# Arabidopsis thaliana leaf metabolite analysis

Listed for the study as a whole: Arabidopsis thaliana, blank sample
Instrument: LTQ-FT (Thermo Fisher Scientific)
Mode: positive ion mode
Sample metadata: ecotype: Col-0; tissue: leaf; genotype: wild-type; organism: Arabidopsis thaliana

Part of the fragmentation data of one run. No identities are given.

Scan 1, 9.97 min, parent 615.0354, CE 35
**minor (<20%)** 404.9201; 424.0231
**major (>20%)** 422.9842

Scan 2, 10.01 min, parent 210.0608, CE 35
**minor (<20%)** 174.9450; 193.8913
**major (>20%)** 192.9355

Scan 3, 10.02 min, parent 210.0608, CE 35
**minor (<20%)** 175.1024; 194.0166
**major (>20%)** 192.9279

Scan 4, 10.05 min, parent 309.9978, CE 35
**minor (<20%)** 175.1525; 177.1158; 192.9765; 202.0418; 203.0004; 204.0139; 208.0936; 209.1606; 213.1600; 214.1619; 247.1900; 265.9537; 267.0992; 269.0029; 279.9581; 280.9819; 283.1053
**major (>20%)** 244.0646; 245.1291; 246.1032; 267.9016; 281.9566

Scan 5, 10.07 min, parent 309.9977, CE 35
**minor (<20%)** 175.0569; 177.0274; 201.9926; 202.9511; 208.1440; 209.2133; 211.1358; 213.1331; 214.0536; 239.9504; 245.0563; 247.1291; 267.0831; 269.0682; 280.0668; 281.0640; 283.0465
**major (>20%)** 204.0433; 243.9868; 246.0275; 267.9532; 282.0120

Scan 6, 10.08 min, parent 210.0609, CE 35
**minor (<20%)** 175.1099; 194.0138
**major (>20%)** 192.9267

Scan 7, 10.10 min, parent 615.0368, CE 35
**minor (<20%)** 404.9190; 424.0077
**major (>20%)** 422.9780

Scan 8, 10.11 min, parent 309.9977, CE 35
**minor (<20%)** 175.0623; 177.1918; 202.0327; 203.0645; 208.1587; 209.1152; 210.0668; 213.1563; 214.1301; 239.9565; 247.0387; 267.0340; 269.0433; 279.9129; 283.0121
**major (>20%)** 204.0264; 244.0964; 245.0955; 246.0526; 267.9285; 281.1293; 282.0066

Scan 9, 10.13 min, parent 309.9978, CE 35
**minor (<20%)** 175.0641; 177.0757; 202.0996; 203.2542; 208.1051; 209.1133; 210.1783; 211.2030; 213.0653; 247.0742; 266.0580; 266.9067; 269.0349; 279.9758; 281.0509; 283.0786
**major (>20%)** 204.1240; 244.0994; 245.1591; 246.0950; 267.9213; 282.0232

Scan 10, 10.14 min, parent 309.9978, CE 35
**minor (<20%)** 174.9572; 177.0380; 202.1240; 203.0644; 204.0176; 208.1401; 209.2200; 211.0901; 213.2221; 245.1106; 247.0953; 266.9622; 268.9819; 281.0432; 283.0933
**major (>20%)** 244.0905; 246.0770; 267.9446; 281.9680

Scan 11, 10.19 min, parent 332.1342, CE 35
**minor (<20%)** 152.1436; 170.0884; 315.2129
**major (>20%)** 314.1015

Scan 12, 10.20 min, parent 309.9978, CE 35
**minor (<20%)** 175.1089; 177.1022; 180.0995; 202.0139; 203.0558; 208.1859; 209.0921; 210.0658; 225.0126; 239.8457; 247.0746; 266.9053; 268.9563; 281.2095; 283.0004
**major (>20%)** 204.0082; 244.0318; 245.0691; 246.0616; 267.8990; 281.9727

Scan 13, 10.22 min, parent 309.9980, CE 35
**minor (<20%)** 175.0447; 177.1477; 202.1339; 203.0680; 209.0933; 210.1261; 247.0810; 265.9726; 266.9587; 268.9855; 279.9371; 281.0861; 283.1217
**major (>20%)** 204.1027; 244.1075; 245.1683; 246.0746; 267.9123; 281.9649

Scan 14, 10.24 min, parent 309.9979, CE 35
**minor (<20%)** 175.0096; 177.0255; 202.0356; 203.1509; 208.1324; 209.2234; 210.1719; 247.1264; 267.0798; 269.0047; 281.1004; 283.0443
**major (>20%)** 204.0987; 243.9735; 245.0224; 246.0427; 267.9292; 282.0125

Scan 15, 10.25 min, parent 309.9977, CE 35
**minor (<20%)** 174.9726; 177.1429; 202.0324; 203.0546; 204.0295; 208.1355; 209.2259; 210.0818; 211.0936; 267.0784; 268.9893; 280.0370; 281.0305; 283.1253
**major (>20%)** 244.0434; 245.0534; 245.9766; 247.0201; 267.9755; 282.1045

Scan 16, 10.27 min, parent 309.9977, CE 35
**minor (<20%)** 177.1251; 201.9606; 202.9549; 204.0518; 208.1416; 209.1954; 210.0797; 224.8715; 247.0283; 266.9931; 268.9817; 279.9711; 281.1431; 282.9734
**major (>20%)** 243.9987; 245.0133; 246.0070; 267.9402; 282.0361

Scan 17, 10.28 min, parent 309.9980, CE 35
**minor (<20%)** 174.9906; 177.0340; 202.1169; 203.0307; 208.0779; 209.1029; 210.1854; 211.1775; 245.0355; 247.1243; 266.8848; 268.9687; 279.9683; 281.1364; 283.1596
**major (>20%)** 203.9584; 244.0381; 246.0840; 267.9178; 282.0103

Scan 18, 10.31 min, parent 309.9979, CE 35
**minor (<20%)** 175.0214; 177.0331; 201.9868; 203.1192; 208.1307; 209.2430; 210.2125; 247.0857; 267.1786; 269.0660; 280.0300; 281.0804; 283.1334
**major (>20%)** 204.0982; 244.0989; 245.0363; 246.0621; 268.0079; 282.0222

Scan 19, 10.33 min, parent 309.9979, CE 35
**minor (<20%)** 174.9874; 177.1175; 201.9713; 209.1681; 210.1451; 211.1527; 267.0738; 269.0425; 280.0286; 281.0423; 283.1180
**major (>20%)** 204.0262; 244.0452; 245.0674; 246.0458; 247.0337; 268.0604; 282.0035

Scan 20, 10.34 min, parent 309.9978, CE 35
**minor (<20%)** 177.0974; 202.0350; 203.1582; 204.0110; 208.1237; 209.1021; 210.0967; 211.1436; 245.0999; 247.1450; 267.1027; 269.0011; 279.9544; 280.9846; 283.0632
**major (>20%)** 244.0620; 246.0571; 267.9226; 281.9800

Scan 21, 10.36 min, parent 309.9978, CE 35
**minor (<20%)** 175.0892; 177.0176; 201.9843; 203.1418; 203.9824; 208.1658; 209.1433; 210.1770; 240.0212; 245.0224; 266.9698; 268.9873; 280.1625; 281.1735; 283.1115
**major (>20%)** 244.0092; 246.0094; 247.1037; 267.9492; 282.0275

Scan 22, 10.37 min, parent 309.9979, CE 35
**minor (<20%)** 175.0714; 177.0263; 201.9809; 203.1318; 208.0911; 209.1263; 210.0818; 245.0541; 265.9652; 266.9615; 269.0051; 280.0665; 283.0296
**major (>20%)** 203.9761; 244.0271; 245.9865; 247.1095; 267.9551; 281.3529; 282.0343

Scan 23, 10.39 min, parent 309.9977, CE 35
**minor (<20%)** 175.1123; 177.1127; 202.0455; 203.9999; 208.0875; 209.1553; 210.2195; 211.2023; 240.1080; 247.0033; 265.9187; 267.1242; 269.0394; 279.9112; 280.9871; 283.0462
**major (>20%)** 244.0554; 245.0732; 246.0319; 267.9532; 281.9797

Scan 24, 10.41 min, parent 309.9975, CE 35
**minor (<20%)** 175.1159; 177.0877; 202.0247; 203.2312; 208.0760; 209.1355; 210.1373; 211.1926; 240.0387; 247.0847; 266.9419; 268.9690; 281.0132; 283.0100
**major (>20%)** 204.1011; 244.0318; 245.0568; 246.0684; 267.9139; 282.0083

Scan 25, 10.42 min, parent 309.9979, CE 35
**minor (<20%)** 175.1396; 177.1151; 202.1180; 204.1104; 208.0703; 209.0969; 210.0668; 211.1192; 212.2309; 240.0072; 245.0935; 247.0922; 267.1293; 268.9030; 279.9823; 281.0301; 283.1024
**major (>20%)** 244.0983; 246.0941; 267.9263; 281.9985

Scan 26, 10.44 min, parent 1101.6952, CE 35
**minor (<20%)** 485.2331; 486.1978; 514.2256; 607.3849; 632.3876; 647.2548; 648.4146; 834.2174; 891.1891; 892.4641; 1044.3892; 1084.6588
**major (>20%)** 665.2209; 666.2711; 1043.3483; 1083.5770

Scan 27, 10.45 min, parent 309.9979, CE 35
**minor (<20%)** 175.0311; 177.1017; 201.9503; 208.0750; 209.1242; 210.1326; 247.1404; 265.9660; 267.2632; 269.0695; 280.0600; 281.1443; 283.0720
**major (>20%)** 204.0426; 244.0116; 245.0461; 246.0317; 267.9828; 282.0489

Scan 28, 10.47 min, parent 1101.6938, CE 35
**minor (<20%)** 339.1375; 485.2601; 486.2560; 607.2905; 632.3361; 648.3171; 745.3610; 834.2729; 891.2657; 892.3264; 893.4719; 1044.4338; 1084.7034
**major (>20%)** 647.2905; 665.2700; 666.2686; 1043.3953; 1083.5208

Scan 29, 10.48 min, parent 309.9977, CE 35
**minor (<20%)** 175.0655; 176.9843; 201.9817; 203.1941; 204.0518; 208.1196; 209.1949; 211.2313; 247.0773; 267.2044; 269.0209; 280.0825; 281.1502; 283.0345
**major (>20%)** 244.0537; 245.0667; 246.0425; 267.9562; 282.0101

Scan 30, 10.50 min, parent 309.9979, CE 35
**minor (<20%)** 175.1856; 177.0126; 202.0814; 202.9804; 208.1356; 209.1784; 210.0734; 212.0147; 245.0537; 247.0791; 266.9623; 268.8727; 281.1576; 283.1146
**major (>20%)** 203.9710; 244.0393; 246.0609; 267.9427; 282.0191
